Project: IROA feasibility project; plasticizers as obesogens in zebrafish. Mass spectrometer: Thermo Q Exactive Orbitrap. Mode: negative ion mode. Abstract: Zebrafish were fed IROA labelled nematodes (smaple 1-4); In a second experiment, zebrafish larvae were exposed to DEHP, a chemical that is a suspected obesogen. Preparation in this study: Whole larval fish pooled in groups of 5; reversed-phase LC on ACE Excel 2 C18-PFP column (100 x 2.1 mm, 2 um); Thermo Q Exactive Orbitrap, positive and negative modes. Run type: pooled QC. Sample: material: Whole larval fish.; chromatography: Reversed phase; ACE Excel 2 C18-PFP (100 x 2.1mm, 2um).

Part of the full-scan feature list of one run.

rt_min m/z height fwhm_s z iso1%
4.46 89.010 1.8e5 15 - -
4.48 88.965 1.7e5 2 - -
4.51 90.992 3.3e5 16 - -
4.55 72.992 1.8e5 34 - -
4.55 89.075 2.3e5 4 - -
4.56 88.899 1.9e5 4 - -
4.63 146.961 2.2e5 342 - -
4.68 89.075 1.7e5 2 - -
4.73 88.983 2.6e5 3 - -
4.75 89.075 1.8e5 3 - -
4.78 88.899 1.9e5 2 - -
4.81 89.075 2.0e5 2 - -
4.81 88.899 1.9e5 1 - -
4.81 90.992 3.4e5 27 - -
4.82 88.983 2.6e5 5 - -
4.84 89.010 1.7e5 11 - -
4.85 88.899 1.6e5 1 - -
4.87 89.076 1.7e5 1 - -
4.91 89.075 1.7e5 2 - -
5.00 89.075 2.0e5 2 - -
5.04 89.076 1.9e5 3 - -
5.04 88.899 1.6e5 1 - -
5.06 89.010 1.6e5 4 - -
5.08 89.075 1.9e5 1 - -
5.09 88.899 1.5e5 1 - -
5.10 90.992 3.4e5 13 - -
5.10 88.965 1.8e5 16 - -
5.22 89.075 1.6e5 2 - -
5.24 89.009 1.8e5 24 - -
5.29 88.965 1.8e5 7 - -
5.29 89.075 2.2e5 2 - -
5.30 88.899 1.7e5 3 - -
5.32 88.982 2.4e5 2 - -
5.42 88.988 3.8e7 336 1 2
5.48 88.965 1.7e5 6 - -
5.50 116.983 3.8e6 226 - -
5.55 89.075 1.7e5 3 - -
5.60 89.010 1.7e5 22 - -
5.64 89.075 1.9e5 2 - -
5.64 88.899 1.8e5 1 - -
5.69 88.965 1.5e5 2 - -
5.97 89.075 1.5e5 3 - -
6.04 72.992 5.2e5 77 - -
6.06 100.004 9.3e5 79 1 4
6.07 84.008 2.1e5 16 - -
6.18 85.004 6.4e5 119 - -
6.27 170.092 2.7e6 3 1 3
6.27 238.079 4.8e5 3 - -
6.27 164.072 1.0e6 3 1 10
6.27 232.060 1.8e5 3 1 14
6.27 300.049 1.6e5 3 1 3
6.28 103.003 2.9e5 66 - -
6.29 130.014 3.7e5 69 - -
6.47 118.015 1.5e5 83 - -
6.62 114.019 1.8e5 89 - -
6.69 88.003 7.8e5 107 - -
6.69 84.008 3.0e5 85 - -
6.87 83.024 5.3e5 106 - -
6.88 193.017 3.2e5 2 1 6
6.88 113.035 2.1e5 101 - -
6.88 147.012 2.1e5 2 1 7
6.88 125.036 1.7e5 107 - -
6.89 96.969 3.3e5 396 - -
6.96 141.030 2.0e5 96 - -
7.27 111.009 3.2e6 2 1 5
7.27 173.009 2.5e6 2 1 7
7.27 295.049 2.0e6 2 1 12
7.27 363.037 3.9e5 2 1 15
7.35 295.049 1.5e7 2 1 11
7.35 363.037 7.1e5 2 1 14
7.35 111.008 2.7e5 2 - -
7.35 87.008 1.7e5 2 - -
7.35 379.003 1.5e5 2 1 14
7.38 132.868 3.5e5 14 - -
7.38 134.865 3.6e5 13 - -
7.52 164.927 1.7e5 80 - -
7.54 242.943 2.6e5 79 1 5
7.56 180.973 1.6e5 80 - -
7.57 174.956 2.5e6 81 - -
7.63 336.060 1.6e5 3 1 23
7.63 264.060 1.5e5 3 1 28
7.63 220.939 1.5e5 4 - -
7.64 152.047 1.8e5 78 - -
7.64 274.089 1.3e6 3 1 20
7.64 413.209 9.8e5 2 1 42
7.64 435.192 4.3e5 2 1 43
7.64 106.041 3.5e5 118 - -
7.64 109.041 2.1e5 90 - -
7.64 242.078 1.5e5 2 1 10
7.64 206.101 2.3e7 2 1 18
7.64 421.227 3.9e6 2 1 19
7.64 443.211 1.6e6 2 1 19
7.64 205.095 7.9e5 2 - -
7.64 124.077 2.6e5 2 - -
7.64 442.205 2.1e5 2 - -
7.64 212.112 2.0e5 2 - -
7.64 271.069 1.7e5 3 - -
7.64 505.180 1.7e5 3 1 27
7.64 116.050 1.6e5 2 - -
7.64 122.036 1.6e5 79 - -
7.64 252.106 1.5e5 2 1 18
7.65 214.119 5.0e7 2 1 0
7.65 213.117 4.4e6 2 - -
7.65 429.246 4.3e6 2 - -
7.65 203.082 2.9e6 2 1 13
7.65 418.209 5.4e5 2 1 17
7.65 420.224 4.6e5 2 - -
7.65 215.116 3.3e5 2 - -
7.65 250.095 3.3e5 2 - -
7.65 450.226 2.9e5 3 - -
7.65 410.190 2.5e5 1 1 33
7.65 440.191 2.0e5 2 1 16
7.65 428.242 8.5e5 2 - -
7.65 260.125 3.9e5 2 - -
7.65 451.230 1.7e6 2 1 3
7.66 282.107 2.5e6 3 1 1
7.66 272.078 3.6e5 3 - -
7.66 281.103 2.4e5 3 - -
7.66 513.198 2.0e5 3 - -
7.66 165.019 2.5e5 3 1 12
7.67 344.077 3.2e5 4 - -
7.67 350.093 1.6e5 2 - -
7.75 146.961 1.8e5 50 1 4
8.12 165.019 3.5e5 11 - -
8.12 218.101 2.4e5 2 1 17
8.13 226.119 5.0e5 2 - -
8.21 190.991 2.1e5 3 2 19
8.24 111.009 2.4e5 2 - -
8.30 180.973 2.1e5 49 - -
8.37 164.927 1.8e5 49 - -
8.42 323.043 5.3e5 2 1 13
8.42 102.956 1.7e5 49 - -
8.46 242.943 3.2e5 49 - -
8.49 160.842 1.7e5 1 - -
8.49 162.839 1.6e5 1 - -
8.50 71.013 1.9e5 1 - -
8.50 301.072 2.6e5 3 1 21
8.51 232.083 9.7e7 2 1 11
8.51 158.009 1.8e7 2 1 6
8.51 115.004 1.6e6 2 1 5
8.51 487.156 1.5e6 2 1 21
8.51 509.136 1.5e5 2 - -
8.51 114.019 9.8e5 2 1 5
8.51 71.013 1.9e5 1 - -
8.51 300.069 2.2e6 3 - -
8.51 88.003 1.6e5 2 - -
8.52 316.035 4.3e5 3 1 13
8.52 322.051 2.9e5 4 1 12
8.52 232.451 1.7e5 3 - -
8.52 290.040 1.6e5 4 1 10
8.53 160.842 1.8e5 1 - -
8.53 162.839 1.8e5 1 - -
8.58 173.082 7.0e5 3 1 10
8.60 174.956 2.9e6 141 - -
8.71 85.004 1.9e5 3 - -
8.72 361.224 1.7e5 3 1 19
8.73 85.004 1.8e5 3 1 3
8.78 171.066 4.0e5 6 1 9
8.78 242.943 3.3e5 139 - -
8.78 85.004 1.7e5 9 - -
8.99 164.927 1.9e5 140 - -
9.02 361.223 2.2e5 5 1 22
9.07 85.004 1.5e5 5 - -
9.23 187.097 2.2e6 3 1 9
9.23 209.079 2.7e5 3 1 10
9.69 167.130 2.6e5 2 - -
9.86 201.114 4.0e5 2 1 13
9.87 180.973 2.3e5 140 1 5
9.92 182.989 1.6e5 30 - -
9.94 141.049 6.9e6 3 1 8
9.94 209.036 5.1e5 4 - -
9.94 226.027 2.6e5 5 - -
9.95 305.088 7.9e5 3 1 15
9.96 140.043 5.2e5 3 - -
10.30 196.025 1.5e6 9 1 9
10.44 102.956 2.1e5 140 - -
10.45 215.128 2.5e5 2 1 11
10.48 449.277 2.1e5 3 1 25
10.54 181.087 2.4e5 4 1 11
10.56 168.030 7.0e5 8 1 7
10.58 242.176 3.3e5 2 1 13
10.60 449.277 2.2e5 2 1 22
10.63 225.150 4.8e5 2 1 16
10.70 248.960 1.6e5 139 - -
10.87 366.115 3.5e5 4 1 15
10.87 288.099 4.2e5 3 1 16
10.87 551.255 2.3e5 2 1 29
10.88 156.067 6.5e7 2 1 8
10.88 230.139 2.7e7 2 1 12
10.88 483.269 2.5e6 2 1 24
10.88 461.286 1.1e6 2 1 24
10.88 736.400 3.3e5 2 1 34
10.88 157.064 2.7e5 2 - -
10.88 84.081 1.8e5 2 - -
10.88 91.003 3.4e6 977 1 3
10.88 298.126 3.2e6 3 1 14
10.88 360.097 3.4e5 3 1 20
10.88 156.269 2.1e5 2 - -
10.90 315.117 2.2e5 4 1 11
10.94 242.943 2.2e5 73 - -
10.96 329.233 1.7e6 2 1 18
11.00 229.144 1.6e5 2 1 10
11.08 329.233 1.5e6 2 1 19
11.16 239.059 8.7e5 3 - -
11.18 288.146 5.1e5 2 1 14
11.18 214.072 3.0e5 3 1 10
11.19 213.015 2.6e6 7 1 7
11.21 169.087 8.7e5 3 1 10
11.28 227.129 1.7e5 2 1 14
11.29 288.146 3.6e5 3 1 15
11.29 214.072 3.6e5 3 1 10
11.29 171.066 2.1e5 3 1 9
11.52 243.160 1.6e5 2 1 15
11.66 329.233 1.3e6 4 1 18
12.01 309.170 2.3e5 3 1 20
12.12 293.175 2.8e6 2 1 20
12.12 361.163 2.6e5 3 1 21
12.17 309.170 6.5e5 2 1 19
12.19 207.139 2.4e5 3 1 13
12.22 412.966 4.6e5 3 1 8
12.22 368.975 3.0e5 3 1 9
12.50 309.170 2.3e5 3 1 19
12.51 265.147 6.7e5 3 1 14
12.58 191.108 3.4e5 3 1 13
12.61 239.129 5.4e5 3 1 16
12.68 311.185 5.3e5 2 1 20
12.76 293.176 5.7e6 3 1 20
12.76 361.163 5.0e5 3 1 21
12.78 315.254 3.8e5 3 1 20
12.80 313.079 7.7e5 3 1 26
12.87 309.175 1.5e5 3 1 18
12.90 214.051 5.7e5 3 1 13
12.96 383.241 1.6e5 2 1 19
12.96 315.254 1.8e6 3 1 21
12.99 295.156 2.0e5 3 1 20
13.14 293.175 6.7e5 3 1 19
13.18 224.093 1.6e5 3 1 11
13.24 277.181 1.1e6 2 1 21
13.30 194.082 7.2e5 3 1 11
13.51 293.179 1.6e5 4 1 18
13.54 277.145 8.1e5 3 1 17
13.89 165.041 9.6e5 3 - -
13.97 221.154 8.6e5 3 1 14
14.21 233.155 7.2e5 3 1 18
14.26 299.260 1.5e5 3 1 22
14.29 235.170 1.8e5 3 1 15
14.32 239.069 4.9e5 3 1 13
14.45 299.260 5.2e5 3 1 18
14.58 299.260 4.2e5 3 1 20
14.82 239.059 1.2e6 3 - -
14.82 165.041 3.3e5 3 - -
14.82 240.059 2.1e5 3 - -
14.82 223.028 1.7e5 3 - -
14.87 146.939 1.7e5 326 - -
14.88 190.929 2.0e5 336 - -
15.23 250.144 4.4e5 3 1 16
15.67 239.059 1.2e6 3 - -
15.67 313.079 5.2e5 4 1 25
15.67 240.059 1.9e5 3 - -
15.67 223.028 1.8e5 3 - -
16.22 533.182 2.6e5 5 1 32
16.22 106.041 7.0e5 1 1 7
16.69 313.079 6.7e5 3 1 26
16.69 165.041 4.3e5 6 - -
16.85 134.866 2.0e5 206 - -
16.86 146.966 3.0e5 225 - -
16.87 119.947 1.5e5 171 - -
16.89 102.956 3.8e5 253 - -
16.91 135.971 2.4e5 118 1 3
16.91 132.868 2.0e5 212 - -
16.91 316.947 1.9e5 226 - -
16.94 180.973 2.7e5 366 - -
17.00 112.985 5.1e6 509 - -
17.00 129.976 3.2e5 236 - -
17.00 854.589 1.8e5 7 1 55
17.01 106.041 2.8e7 1 1 5
17.01 109.041 1.6e6 1 - -
17.01 107.025 9.2e5 4 - -
17.01 121.052 8.5e5 1 - -
17.01 124.051 6.1e5 2 - -
17.01 148.051 4.1e5 2 - -
17.01 82.029 3.6e5 1 - -
17.01 121.041 3.5e5 1 - -
17.01 97.040 3.3e5 2 - -
17.01 105.046 3.1e5 1 - -
17.01 82.040 2.9e5 2 - -
17.01 98.024 2.7e5 1 - -
17.01 125.035 2.2e5 5 - -
17.01 123.056 2.0e5 1 - -
17.01 129.032 1.7e5 1 - -
17.02 107.036 3.2e6 3 - -
17.02 110.036 2.5e6 3 1 5
17.02 120.057 8.8e5 5 - -
17.02 103.017 8.7e5 1 - -
17.02 95.025 7.6e5 4 - -
17.02 136.051 4.5e5 3 - -
17.02 147.068 3.2e5 4 - -
17.02 79.029 2.0e5 2 - -
17.02 172.063 7.5e5 3 1 5
17.02 135.031 4.2e5 4 - -
17.02 146.047 4.1e5 3 1 6
17.02 123.031 3.7e5 3 - -
17.02 174.042 3.2e5 3 - -
17.02 108.056 3.1e5 4 - -
17.02 197.058 2.6e5 3 - -
17.02 160.063 2.2e5 3 - -
17.02 188.057 1.7e5 3 - -
17.02 131.036 1.1e7 4 1 6
17.02 122.036 2.6e6 4 1 6
17.02 133.052 1.6e6 4 1 7
17.02 170.047 1.0e6 4 - -
17.02 147.031 9.9e5 4 - -
17.02 158.047 9.0e5 4 - -
17.02 99.019 7.4e5 4 1 5
17.02 149.046 6.3e5 3 1 5
17.02 124.015 4.6e5 3 1 8
17.02 134.059 3.4e5 3 - -
17.02 109.028 2.8e5 3 - -
17.02 186.078 1.5e5 4 1 9
17.03 90.009 5.4e6 5 1 4
17.03 92.025 4.9e6 5 1 5
17.03 117.021 3.9e6 4 1 5
17.03 145.052 1.8e6 5 1 7
17.03 143.036 1.4e6 4 - -
17.03 108.020 1.4e6 4 1 4
17.03 104.025 1.1e6 5 - -
17.03 91.030 1.0e6 6 - -
17.03 157.051 9.9e5 4 - -
17.03 121.028 9.4e5 5 - -
17.03 134.036 9.2e5 4 1 5
17.03 93.009 7.6e5 5 - -
17.03 156.032 7.5e5 3 1 3
17.03 132.056 6.5e5 5 - -
17.03 132.020 6.4e5 3 - -
17.03 119.036 6.1e5 5 - -
17.03 120.044 6.0e5 4 1 6
17.03 142.016 5.8e5 4 - -
17.03 159.067 4.2e5 4 - -
17.03 107.012 4.1e5 4 - -
17.03 161.047 4.0e5 4 1 3
17.03 159.031 3.7e5 3 - -
17.03 184.063 3.7e5 4 - -
17.03 182.047 3.4e5 4 - -
17.03 158.060 3.3e5 5 - -
17.03 144.032 3.2e5 4 - -
17.03 150.031 2.6e5 4 - -
17.03 133.015 2.5e5 3 1 5
17.03 159.055 2.5e5 3 - -
17.03 129.020 2.1e5 4 - -
17.03 183.055 2.0e5 4 - -
17.03 173.046 1.9e5 3 - -
17.03 135.044 1.8e5 4 - -
17.03 94.004 1.8e5 4 - -
17.03 146.023 1.6e5 4 - -
17.03 183.043 1.6e5 3 - -
17.03 160.039 1.6e5 4 - -
17.03 93.020 1.6e5 4 - -
17.03 83.024 1.0e7 4 1 3
17.03 105.033 2.0e6 5 - -
17.03 130.028 1.7e6 5 - -
17.03 82.017 5.7e5 5 - -
17.03 80.001 4.9e5 6 - -
17.03 93.033 3.1e5 5 - -
17.03 96.032 1.9e5 5 - -
17.03 171.056 1.6e5 4 - -
17.04 169.039 2.6e5 4 - -
17.04 116.025 6.1e6 5 - -
17.04 89.014 2.0e6 5 - -
17.04 130.041 1.7e6 5 - -
17.04 141.021 1.7e6 3 - -
17.04 103.017 1.5e6 5 1 5
17.04 114.009 1.2e6 1 1 8
17.04 155.036 1.2e6 3 - -
17.04 129.033 9.6e5 3 1 8
17.04 140.025 8.7e5 1 - -
17.04 128.025 7.8e5 2 - -
17.04 118.005 7.4e5 3 1 6
17.04 142.041 7.2e5 2 - -
17.04 117.033 6.8e5 5 - -
17.04 119.025 6.8e5 3 - -
17.04 115.030 6.6e5 2 - -
17.04 128.013 6.1e5 3 1 4
17.04 113.014 4.9e5 1 - -
17.04 102.009 4.4e5 5 - -
17.04 154.028 4.2e5 2 - -
17.04 127.018 4.1e5 1 1 4
17.04 144.020 4.1e5 3 - -
17.04 142.028 4.0e5 3 - -
17.04 167.036 3.9e5 2 - -
17.04 106.017 3.9e5 4 1 5
17.04 169.051 3.9e5 3 - -
17.04 124.028 3.8e5 5 1 6
17.04 146.036 3.4e5 4 - -
17.04 132.032 3.3e5 3 - -
17.04 168.032 3.3e5 3 - -
17.04 104.013 3.2e5 5 - -
17.04 168.044 3.1e5 1 - -
17.04 144.056 3.0e5 4 - -
17.04 88.006 2.8e5 2 - -
17.04 165.020 2.7e5 1 - -
